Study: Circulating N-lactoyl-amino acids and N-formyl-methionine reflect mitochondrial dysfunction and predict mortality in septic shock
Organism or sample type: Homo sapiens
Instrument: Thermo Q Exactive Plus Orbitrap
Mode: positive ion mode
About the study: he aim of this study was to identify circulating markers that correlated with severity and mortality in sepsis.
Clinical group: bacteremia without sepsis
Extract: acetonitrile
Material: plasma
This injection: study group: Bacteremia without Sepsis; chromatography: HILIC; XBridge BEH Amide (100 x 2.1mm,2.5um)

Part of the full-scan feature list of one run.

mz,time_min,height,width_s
113.071,1.40,5.8e5,4
126.066,1.40,5.0e5,5
125.071,1.40,2.9e5,6
75.055,1.40,2.8e5,7
111.055,1.40,2.2e5,6
114.066,1.40,1.9e5,5
72.081,1.42,7.9e5,5
199.169,1.42,3.0e5,5
140.107,1.42,1.7e5,7
146.980,1.44,8.0e5,5
93.070,1.44,5.2e5,6
96.044,1.44,3.4e5,5
299.258,1.44,2.3e5,13
582.243,1.46,7.4e5,4
142.123,1.46,5.9e5,5
249.054,1.46,5.6e5,5
130.086,1.46,4.6e5,5
131.107,1.46,3.7e5,7
183.102,1.46,1.5e5,7
93.021,1.46,1.1e5,6
816.590,1.48,7.4e5,5
92.843,1.48,7.1e5,5
764.558,1.48,6.2e5,5
840.622,1.48,4.4e5,7
88.288,1.48,4.3e5,5
92.508,1.48,3.9e5,5
325.249,1.48,3.9e5,5
227.164,1.48,3.3e5,7
865.623,1.48,2.5e5,7
71.072,1.48,1.7e5,9
848.652,1.48,1.6e5,8
792.552,1.50,8.5e5,7
86.726,1.50,7.5e5,6
750.544,1.50,6.3e5,7
822.634,1.50,6.2e5,5
87.509,1.50,6.1e5,5
778.537,1.50,6.1e5,7
748.526,1.50,4.7e5,7
363.216,1.50,4.5e5,7
174.149,1.50,3.7e5,5
